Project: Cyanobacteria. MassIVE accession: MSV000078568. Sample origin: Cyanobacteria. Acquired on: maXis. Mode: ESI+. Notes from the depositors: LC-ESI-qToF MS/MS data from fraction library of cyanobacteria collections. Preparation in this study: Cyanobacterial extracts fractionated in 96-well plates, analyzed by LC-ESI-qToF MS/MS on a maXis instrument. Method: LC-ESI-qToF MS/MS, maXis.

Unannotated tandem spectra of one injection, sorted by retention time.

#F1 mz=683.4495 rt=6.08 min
#m/z (Th)  Abund %
327.191  100
373.240  98
328.190  83
378.269  75
407.239  74
371.212  71
335.128  69
303.199  66
375.252  57
377.261  56

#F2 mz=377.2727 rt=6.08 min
#m/z (Th)  Abund %
301.139  100
375.251  87
303.193  21
302.147  15
206.119  13
255.172  11
261.144  10
209.057  10
319.217  10
236.789  9

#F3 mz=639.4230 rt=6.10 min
#m/z (Th)  Abund %
327.191  100
337.233  32
335.120  23
359.219  22
328.195  20
335.219  15
247.076  11
361.232  11
333.204  10
315.196  9

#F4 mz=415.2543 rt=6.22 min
#m/z (Th)  Abund %
337.232  100
413.229  67
235.130  49
329.172  47
357.157  36
338.236  33
233.113  32
301.141  31
367.182  30
399.254  24

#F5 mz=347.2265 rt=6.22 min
#m/z (Th)  Abund %
258.159  100
217.118  58
345.205  36
257.144  21
299.169  20
218.123  18
124.050  18
257.102  17
275.158  17
219.135  15

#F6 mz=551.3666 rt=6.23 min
#m/z (Th)  Abund %
465.245  100
287.147  77
273.146  75
338.230  68
425.218  58
466.249  58
69.033  56
387.223  53
241.122  49
377.186  48

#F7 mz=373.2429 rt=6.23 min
#m/z (Th)  Abund %
371.218  100
295.170  51
331.185  41
311.200  40
303.193  37
320.173  36
307.201  35
305.258  33
355.304  33
123.081  32

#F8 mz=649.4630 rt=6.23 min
#m/z (Th)  Abund %
337.234  100
235.126  38
338.239  29
373.231  19
371.215  15
327.187  13
335.219  13
335.125  13
354.262  13
333.191  13

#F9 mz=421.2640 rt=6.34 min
#m/z (Th)  Abund %
419.277  100
248.138  7
277.217  6
407.162  6
419.180  6
392.229  5
289.197  5
325.078  5
216.059  5
337.242  5

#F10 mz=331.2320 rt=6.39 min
#m/z (Th)  Abund %
329.204  100
253.209  35
255.172  34
211.063  29
191.135  29
235.202  27
211.114  27
291.187  27
247.157  26
212.098  25

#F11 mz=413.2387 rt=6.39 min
#m/z (Th)  Abund %
337.233  100
369.204  50
313.191  48
367.181  40
143.084  37
248.128  33
273.147  30
411.070  29
243.135  28
357.156  28

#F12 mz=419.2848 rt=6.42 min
#m/z (Th)  Abund %
417.259  100
227.067  41
329.199  33
375.204  33
357.167  26
175.114  25
217.089  25
401.291  25
399.256  24
376.214  22

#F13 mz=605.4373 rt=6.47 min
#m/z (Th)  Abund %
229.080  100
311.223  77
345.198  72
165.127  69
303.197  68
247.026  62
291.126  62
157.113  61
551.088  59
372.256  57

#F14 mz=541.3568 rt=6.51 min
#m/z (Th)  Abund %
439.753  100
234.042  73
193.122  69
439.254  69
539.356  69
149.020  67
322.206  67
450.779  65
507.521  65
388.187  64

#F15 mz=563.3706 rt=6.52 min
#m/z (Th)  Abund %
561.398  100
561.226  10
560.883  10
561.307  9
205.086  9
194.089  8
265.072  8
141.124  8
253.060  8
353.207  8

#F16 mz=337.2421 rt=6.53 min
#m/z (Th)  Abund %
207.098  100
275.201  88
279.196  62
277.213  48
335.219  42
317.248  34
276.203  30
208.102  27
235.129  26
119.085  24

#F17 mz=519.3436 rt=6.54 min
#m/z (Th)  Abund %
517.370  100
516.848  14
417.238  13
376.176  11
517.285  11
271.215  11
177.111  10
374.198  10
395.179  10
215.042  10

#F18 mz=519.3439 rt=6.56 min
#m/z (Th)  Abund %
517.370  100
517.318  14
417.241  13
517.278  12
217.178  10
291.120  10
297.086  10
109.062  9
499.259  9
517.722  9

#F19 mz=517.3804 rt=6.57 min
#m/z (Th)  Abund %
196.088  100
515.373  100
271.160  95
276.153  87
284.133  87
382.799  85
390.178  85
417.253  85
440.195  85
191.144  84

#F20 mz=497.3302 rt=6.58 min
#m/z (Th)  Abund %
245.200  100
271.162  97
270.315  92
395.226  85
495.334  83
395.736  81
494.563  77
495.273  69
246.210  68
494.319  67

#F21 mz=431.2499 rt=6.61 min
#m/z (Th)  Abund %
181.082  100
247.131  36
301.176  31
287.161  29
253.106  23
273.143  23
345.166  22
182.082  21
373.233  21
207.100  20

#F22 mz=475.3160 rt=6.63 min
#m/z (Th)  Abund %
473.344  100
374.213  38
373.713  28
437.237  20
373.215  18
473.259  18
259.162  16
472.811  15
284.116  15
473.199  14

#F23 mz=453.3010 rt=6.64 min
#m/z (Th)  Abund %
351.694  100
331.148  69
450.279  68
371.182  65
375.255  65
151.124  64
409.213  64
437.053  63
115.053  60
241.190  60

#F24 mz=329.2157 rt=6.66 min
#m/z (Th)  Abund %
327.198  100
327.227  39
289.169  36
157.106  25
261.137  24
243.144  23
285.184  22
262.773  22
287.158  20
97.074  19

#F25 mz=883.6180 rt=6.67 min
#m/z (Th)  Abund %
227.106  100
567.170  96
295.148  94
357.236  93
209.046  91
450.326  91
284.126  89
210.146  87
287.170  87
457.185  87

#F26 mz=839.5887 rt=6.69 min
#m/z (Th)  Abund %
247.126  100
441.202  97
385.021  87
344.157  77
459.217  76
415.241  75
431.230  73
134.085  68
303.116  68
512.247  65

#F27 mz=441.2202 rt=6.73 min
#m/z (Th)  Abund %
439.248  100
359.251  52
247.169  43
265.108  39
395.218  39
393.239  36
396.209  35
387.204  30
393.203  30
231.073  27

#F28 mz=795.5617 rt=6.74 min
#m/z (Th)  Abund %
399.251  100
393.258  91
443.278  90
441.207  88
443.207  81
164.117  76
417.235  76
397.231  72
469.273  71
373.241  70

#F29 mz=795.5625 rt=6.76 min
#m/z (Th)  Abund %
373.224  100
374.249  96
399.255  83
441.207  82
415.244  80
443.212  79
354.206  68
376.258  67
107.088  66
295.223  61

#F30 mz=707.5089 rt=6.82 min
#m/z (Th)  Abund %
383.276  100
384.277  30
382.271  22
348.275  11
399.254  11
374.238  9
380.284  8
379.273  8
381.291  8
389.257  8

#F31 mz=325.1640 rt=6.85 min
#m/z (Th)  Abund %
294.279  100
295.282  18
323.198  12
249.147  11
207.171  11
184.172  10
249.224  8
121.097  7
175.146  7
259.168  7

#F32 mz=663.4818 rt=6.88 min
#m/z (Th)  Abund %
317.206  100
348.279  38
336.216  37
145.110  35
353.203  34
213.175  33
271.153  30
373.228  30
239.065  29
599.908  29

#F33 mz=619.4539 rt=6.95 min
#m/z (Th)  Abund %
532.319  100
329.207  97
264.195  88
437.239  84
321.142  79
305.204  77
407.225  77
289.177  75
342.144  69
327.183  68

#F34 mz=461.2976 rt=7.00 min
#m/z (Th)  Abund %
219.100  100
265.178  87
371.185  80
459.267  78
375.211  76
363.252  75
405.985  72
189.088  63
276.171  62
321.270  62

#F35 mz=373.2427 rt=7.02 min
#m/z (Th)  Abund %
371.217  100
201.086  99
286.150  79
287.200  40
315.193  22
155.106  19
205.087  18
287.160  18
145.076  16
249.026  16

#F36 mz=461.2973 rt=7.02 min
#m/z (Th)  Abund %
209.114  100
339.133  80
459.249  49
313.177  39
456.746  34
161.137  33
192.141  33
359.201  32
345.158  32
421.228  31

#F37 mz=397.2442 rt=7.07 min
#m/z (Th)  Abund %
245.090  100
203.032  89
337.229  85
103.056  83
137.138  82
103.040  79
209.077  79
336.746  79
355.186  79
177.063  77

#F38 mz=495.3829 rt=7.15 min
#m/z (Th)  Abund %
285.171  100
303.180  52
267.161  45
286.174  18
371.295  16
380.799  15
268.165  15
381.313  13
321.195  12
380.307  12

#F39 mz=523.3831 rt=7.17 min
#m/z (Th)  Abund %
273.179  100
274.182  19
297.181  9
465.314  2
291.188  2
479.167  2
275.184  1
251.180  1
518.404  1
280.147  1

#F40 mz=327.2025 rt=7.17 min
#m/z (Th)  Abund %
285.174  100
325.221  94
303.180  70
117.068  68
286.182  56
286.315  56
249.217  49
247.116  47
295.198  47
85.027  43

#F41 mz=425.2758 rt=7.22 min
#m/z (Th)  Abund %
367.223  100
383.220  82
423.258  81
357.239  54
307.204  43
285.220  42
131.084  38
161.131  37
221.188  30
324.206  28

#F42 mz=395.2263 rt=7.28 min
#m/z (Th)  Abund %
393.260  100
293.172  87
285.172  70
303.183  50
331.177  48
267.163  47
263.162  42
289.177  28
313.168  24
331.226  20

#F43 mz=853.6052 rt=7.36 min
#m/z (Th)  Abund %
625.469  100
373.224  71
425.263  50
459.262  50
523.366  45
207.099  41
626.460  41
273.181  40
461.232  40
349.231  39

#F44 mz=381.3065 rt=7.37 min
#m/z (Th)  Abund %
379.276  100
285.172  60
379.246  51
303.183  50
323.198  43
149.132  36
324.199  36
248.183  34
275.202  33
269.193  33

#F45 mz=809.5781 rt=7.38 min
#m/z (Th)  Abund %
373.232  100
441.256  64
383.252  61
331.219  54
345.276  52
384.257  50
401.257  46
381.297  43
315.157  42
459.271  40

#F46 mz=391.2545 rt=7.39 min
#m/z (Th)  Abund %
293.170  100
345.273  67
389.228  42
249.184  37
294.174  35
303.186  34
263.159  30
267.157  30
388.260  29
293.208  24

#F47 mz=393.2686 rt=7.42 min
#m/z (Th)  Abund %
391.243  100
263.161  38
285.172  34
303.184  26
293.172  23
267.164  23
331.186  15
275.163  14
262.178  13
313.170  13

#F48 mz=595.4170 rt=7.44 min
#m/z (Th)  Abund %
317.178  100
335.189  49
318.180  18
336.189  8
319.181  4
331.224  3
337.191  2
302.197  2
301.203  2
359.255  2

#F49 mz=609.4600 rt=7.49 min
#m/z (Th)  Abund %
359.255  100
273.179  48
360.257  28
274.182  12
361.259  5
275.187  2
392.319  2
179.143  2
267.166  2
331.234  2

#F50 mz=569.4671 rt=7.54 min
#m/z (Th)  Abund %
341.242  100
342.247  26
323.192  20
567.364  15
238.145  9
207.097  9
235.090  8
301.199  8
237.148  8
135.115  7

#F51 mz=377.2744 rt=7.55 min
#m/z (Th)  Abund %
375.247  100
319.227  16
277.219  10
337.239  10
119.082  10
357.237  9
291.230  9
141.067  8
301.210  8
359.257  8

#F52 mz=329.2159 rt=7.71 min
#m/z (Th)  Abund %
163.110  100
251.199  82
287.152  82
279.128  70
299.198  70
201.127  65
262.172  65
297.191  65
155.106  63
301.209  61

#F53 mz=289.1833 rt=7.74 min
#m/z (Th)  Abund %
287.313  100
145.102  73
149.134  64
189.162  60
267.168  59
135.120  56
247.125  54
106.074  52
225.100  51
213.027  50

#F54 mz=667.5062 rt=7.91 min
#m/z (Th)  Abund %
357.239  100
333.238  55
358.242  21
334.242  11
375.247  5
359.248  4
331.219  3
315.191  3
335.246  2
291.190  2

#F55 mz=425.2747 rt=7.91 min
#m/z (Th)  Abund %
423.249  100
357.237  99
135.115  63
422.289  51
311.189  45
288.139  43
194.089  42
183.118  42
153.122  40
423.201  40

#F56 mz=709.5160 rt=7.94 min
#m/z (Th)  Abund %
357.239  100
358.242  22
375.249  14
359.254  8
381.236  6
361.268  5
333.237  5
376.252  3
315.192  2
249.146  2

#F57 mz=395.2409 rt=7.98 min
#m/z (Th)  Abund %
359.254  100
360.256  34
347.290  12
193.081  9
249.144  8
233.110  7
273.146  6
393.296  6
381.237  6
392.287  5

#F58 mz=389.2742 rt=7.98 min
#m/z (Th)  Abund %
387.279  100
387.200  81
373.261  47
386.269  45
319.264  40
259.203  40
307.134  40
179.062  39
282.189  38
181.130  37

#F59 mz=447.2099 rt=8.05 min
#m/z (Th)  Abund %
383.253  100
384.257  41
445.295  14
379.279  12
361.281  11
281.172  10
351.246  9
397.213  8
215.071  8
433.278  8

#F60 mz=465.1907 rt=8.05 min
#m/z (Th)  Abund %
383.254  100
384.258  38
463.181  21
385.260  14
249.143  8
381.187  6
395.241  6
209.112  5
386.270  4
243.178  4

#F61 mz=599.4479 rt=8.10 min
#m/z (Th)  Abund %
337.205  100
319.195  83
338.207  20
320.197  17
355.217  10
321.277  5
361.270  5
278.208  4
317.238  4
341.194  4

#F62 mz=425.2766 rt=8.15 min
#m/z (Th)  Abund %
359.255  100
423.199  52
339.192  32
258.158  32
360.260  25
217.118  16
407.255  16
299.161  11
287.160  9
298.190  9

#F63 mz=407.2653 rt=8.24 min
#m/z (Th)  Abund %
404.284  100
405.295  95
249.145  59
337.207  58
143.081  44
351.183  44
277.213  35
319.192  35
295.253  35
181.080  33

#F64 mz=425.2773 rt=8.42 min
#m/z (Th)  Abund %
359.247  100
383.209  85
423.196  84
219.137  76
299.200  69
384.214  55
381.233  54
383.268  54
409.267  54
360.261  53

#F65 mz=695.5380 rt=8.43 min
#m/z (Th)  Abund %
359.254  100
321.238  38
360.257  28
401.264  16
322.239  5
383.254  5
361.261  5
193.082  3
357.236  3
402.264  2

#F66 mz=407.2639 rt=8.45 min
#m/z (Th)  Abund %
405.295  100
345.276  16
147.113  16
159.115  15
187.060  14
345.240  12
167.111  11
201.164  11
363.256  11
201.045  11

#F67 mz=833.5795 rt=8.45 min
#m/z (Th)  Abund %
427.279  100
359.252  60
494.564  53
428.277  40
499.295  31
501.317  28
495.569  26
456.321  23
341.207  19
375.217  19

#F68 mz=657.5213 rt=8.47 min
#m/z (Th)  Abund %
359.256  100
321.239  44
360.258  23
322.242  8
361.259  3
317.207  2

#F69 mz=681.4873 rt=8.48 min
#m/z (Th)  Abund %
383.255  100
384.255  55
321.238  34
345.207  29
313.169  17
385.265  16
387.286  13
346.211  12
359.255  12
333.170  9

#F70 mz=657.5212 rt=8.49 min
#m/z (Th)  Abund %
359.256  100
321.240  44
360.259  22
322.242  8
361.262  3
317.207  2
363.285  2
323.245  1

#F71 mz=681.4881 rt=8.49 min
#m/z (Th)  Abund %
383.255  100
321.239  64
384.258  30
387.282  28
322.243  22
385.270  21
383.215  14
345.208  13
295.158  13
679.497  11

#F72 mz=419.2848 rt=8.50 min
#m/z (Th)  Abund %
321.237  100
417.295  75
277.217  28
278.213  28
129.068  24
359.262  21
248.140  16
359.141  15
117.069  14
249.143  13

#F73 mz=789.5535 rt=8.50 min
#m/z (Th)  Abund %
427.281  100
456.321  67
383.254  62
411.290  41
387.287  37
428.280  35
401.257  33
383.208  32
301.172  29
375.250  27

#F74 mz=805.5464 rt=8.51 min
#m/z (Th)  Abund %
427.283  100
359.256  78
466.535  44
473.214  42
409.269  36
339.199  31
403.279  26
407.255  25
428.285  24
407.167  24

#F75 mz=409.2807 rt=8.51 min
#m/z (Th)  Abund %
407.167  100
407.258  43
249.145  13
301.219  12
407.302  10
156.993  10
365.126  9
391.146  8
365.249  8
255.147  8

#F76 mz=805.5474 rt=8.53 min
#m/z (Th)  Abund %
427.279  100
359.257  78
403.277  68
419.312  39
360.251  39
165.122  39
181.090  37
507.308  36
425.208  33
494.567  33

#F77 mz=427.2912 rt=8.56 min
#m/z (Th)  Abund %
361.272  100
425.215  74
425.284  26
362.272  25
386.113  24
301.178  20
261.145  16
359.257  15
409.273  15
388.107  14

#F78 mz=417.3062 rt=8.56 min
#m/z (Th)  Abund %
321.239  100
415.277  61
278.219  26
277.218  23
313.172  18
247.158  16
319.256  15
351.180  14
189.161  13
237.136  13

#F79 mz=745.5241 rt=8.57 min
#m/z (Th)  Abund %
359.254  100
360.259  28
411.286  17
409.268  14
407.267  12
321.238  12
389.210  11
383.256  10
407.168  10
403.279  8

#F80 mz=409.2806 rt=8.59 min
#m/z (Th)  Abund %
407.269  100
407.168  95
406.306  48
344.271  29
343.304  24
151.112  23
165.131  23
221.111  23
243.153  22
249.180  22

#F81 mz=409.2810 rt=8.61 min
#m/z (Th)  Abund %
407.271  100
407.168  19
347.110  12
235.166  12
394.180  11
363.264  9
365.244  9
379.278  9
406.278  8
361.260  8

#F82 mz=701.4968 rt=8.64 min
#m/z (Th)  Abund %
321.239  100
403.281  60
322.241  21
407.255  20
404.284  16
359.255  11
360.258  9
317.211  8
401.259  8
357.239  7

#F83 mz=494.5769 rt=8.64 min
#m/z (Th)  Abund %
318.231  100
318.730  81
257.107  78
313.169  60
263.128  57
338.239  54
346.196  53
270.320  52
181.126  51
239.089  51

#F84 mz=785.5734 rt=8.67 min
#m/z (Th)  Abund %
427.281  100
379.279  60
361.270  57
403.283  38
245.147  31
428.285  30
299.160  28
359.254  27
385.271  27
407.255  25

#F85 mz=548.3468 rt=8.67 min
#m/z (Th)  Abund %
395.215  100
387.289  85
249.148  66
388.284  57
313.202  55
321.237  50
333.220  49
347.240  44
348.243  44
171.112  41

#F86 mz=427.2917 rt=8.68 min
#m/z (Th)  Abund %
361.271  100
362.272  32
218.127  22
299.161  21
425.215  19
301.175  14
410.274  11
409.269  11
221.112  11
261.142  9

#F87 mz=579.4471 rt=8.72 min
#m/z (Th)  Abund %
301.209  100
302.213  20
497.225  5
325.216  5
417.293  4
181.077  3
577.365  3
577.158  3
375.258  3
133.103  3

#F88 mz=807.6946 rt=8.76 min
#m/z (Th)  Abund %
427.281  100
403.281  63
387.288  62
551.432  57
428.284  43
361.269  36
295.192  32
313.204  31
259.126  31
388.290  30

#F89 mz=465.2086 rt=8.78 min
#m/z (Th)  Abund %
385.269  100
386.271  37
463.292  9
261.151  8
463.167  5
462.289  5
315.160  5
129.070  5
317.204  5
242.287  4

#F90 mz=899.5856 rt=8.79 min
#m/z (Th)  Abund %
361.266  100
431.252  86
516.301  84
495.572  79
229.120  78
449.252  74
419.225  71
329.174  69
397.233  66
897.545  64

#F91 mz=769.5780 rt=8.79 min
#m/z (Th)  Abund %
413.301  100
411.286  47
379.281  46
414.306  38
249.144  35
417.297  29
409.267  27
415.280  23
412.291  22
380.288  20

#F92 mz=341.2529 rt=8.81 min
#m/z (Th)  Abund %
279.230  100
297.237  21
243.209  18
280.236  14
135.117  14
183.137  13
295.193  11
223.171  11
301.122  11
167.139  10

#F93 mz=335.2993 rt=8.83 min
#m/z (Th)  Abund %
277.215  100
333.279  68
333.237  39
295.193  19
278.214  18
135.116  18
331.214  18
151.112  18
235.168  15
259.200  14

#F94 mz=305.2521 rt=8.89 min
#m/z (Th)  Abund %
303.229  100
303.193  56
145.099  53
107.091  47
103.888  40
161.131  39
121.097  37
195.068  37
192.205  36
161.095  35

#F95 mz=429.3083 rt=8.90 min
#m/z (Th)  Abund %
300.206  100
341.208  37
259.166  32
301.208  19
427.277  18
317.207  17
411.284  16
179.065  12
299.196  11
263.160  9

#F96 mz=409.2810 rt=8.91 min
#m/z (Th)  Abund %
321.207  100
339.217  97
195.134  58
407.261  58
406.296  53
407.302  48
105.067  35
165.125  32
181.118  32
109.059  30

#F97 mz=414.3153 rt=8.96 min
#m/z (Th)  Abund %
412.289  100
411.281  90
386.311  62
285.217  53
375.248  50
335.254  46
219.171  44
257.187  43
317.250  41
109.061  40

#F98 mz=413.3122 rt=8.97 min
#m/z (Th)  Abund %
411.283  100
410.275  95
277.216  44
335.258  40
147.115  38
367.256  35
371.254  30
119.084  29
183.078  27
149.097  25

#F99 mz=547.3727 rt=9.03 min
#m/z (Th)  Abund %
501.354  100
249.144  65
502.355  58
357.237  45
288.204  33
391.288  32
431.311  30
248.174  26
249.178  26
277.172  23

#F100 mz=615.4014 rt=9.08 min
#m/z (Th)  Abund %
321.239  100
289.174  29
249.142  22
329.209  19
569.365  16
178.096  14
513.350  14
290.178  12
514.358  12
443.312  11

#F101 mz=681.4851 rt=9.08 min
#m/z (Th)  Abund %
321.238  100
385.272  99
679.451  49
277.177  37
361.263  33
340.232  29
260.172  27
261.145  27
359.248  27
513.315  26

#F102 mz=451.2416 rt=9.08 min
#m/z (Th)  Abund %
387.284  100
388.287  39
449.282  24
148.089  21
392.262  19
301.211  18
371.250  17
306.255  17
449.311  16
321.200  15

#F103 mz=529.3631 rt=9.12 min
#m/z (Th)  Abund %
329.206  100
289.177  81
249.145  47
330.211  31
248.174  24
250.150  20
357.231  20
359.257  19
287.165  15
288.204  15

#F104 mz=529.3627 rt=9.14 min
#m/z (Th)  Abund %
248.173  100
249.146  87
289.176  87
288.202  76
329.209  48
357.237  35
239.233  23
290.181  22
320.194  21
277.211  21

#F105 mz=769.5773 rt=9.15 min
#m/z (Th)  Abund %
321.241  100
329.209  75
767.501  74
767.543  70
767.435  66
385.266  61
411.271  59
397.266  51
399.272  51
205.115  48

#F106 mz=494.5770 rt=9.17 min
#m/z (Th)  Abund %
342.186  100
213.181  62
343.182  44
411.285  32
295.154  27
177.082  26
277.176  26
491.336  26
242.287  26
417.308  25

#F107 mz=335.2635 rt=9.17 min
#m/z (Th)  Abund %
333.240  100
293.210  60
275.201  54
151.114  36
333.158  29
147.933  27
101.116  26
119.093  26
314.209  26
159.080  26

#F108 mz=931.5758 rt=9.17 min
#m/z (Th)  Abund %
929.546  100
327.230  36
327.198  29
241.082  27
311.163  26
429.295  25
496.337  24
447.281  24
563.308  24
503.389  23

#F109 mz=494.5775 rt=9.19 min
#m/z (Th)  Abund %
342.188  100
491.365  67
492.404  52
180.114  51
476.334  48
343.195  47
411.285  44
151.058  43
131.880  42
295.226  41

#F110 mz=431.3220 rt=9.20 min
#m/z (Th)  Abund %
429.299  100
301.179  39
221.112  35
413.328  30
415.266  30
261.141  28
313.203  26
327.226  26
167.106  24
410.361  23

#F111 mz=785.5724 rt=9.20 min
#m/z (Th)  Abund %
783.533  100
177.086  65
419.308  57
443.201  56
361.277  54
229.116  52
277.136  50
720.524  48
721.494  48
345.206  48

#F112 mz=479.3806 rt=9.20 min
#m/z (Th)  Abund %
477.313  100
342.185  58
435.278  57
295.171  56
477.243  55
151.074  48
437.323  48
372.218  45
413.305  43
137.045  41

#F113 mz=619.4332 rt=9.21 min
#m/z (Th)  Abund %
321.239  100
573.412  98
249.145  77
359.255  67
289.177  53
329.209  49
574.412  46
237.145  34
322.242  25
360.260  21

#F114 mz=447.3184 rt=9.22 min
#m/z (Th)  Abund %
364.291  100
363.284  79
445.317  53
305.244  32
444.323  24
217.119  24
445.212  23
347.290  18
335.268  13
363.230  13

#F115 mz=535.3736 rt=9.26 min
#m/z (Th)  Abund %
249.144  100
377.265  34
489.348  30
248.173  27
490.356  20
359.255  20
360.262  15
378.263  12
289.175  12
250.145  11

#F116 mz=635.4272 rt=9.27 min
#m/z (Th)  Abund %
237.144  100
321.236  52
249.146  43
289.181  35
632.444  25
633.408  25
357.240  24
303.198  22
322.240  21
329.205  21

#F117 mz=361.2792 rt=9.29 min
#m/z (Th)  Abund %
359.248  100
321.237  37
149.028  31
197.077  22
211.020  22
336.248  21
93.067  21
175.113  21
259.243  21
319.203  21

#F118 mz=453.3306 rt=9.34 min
#m/z (Th)  Abund %
435.332  100
436.321  61
451.252  61
227.114  58
387.289  54
451.328  49
314.739  47
450.341  47
330.272  45
409.143  44
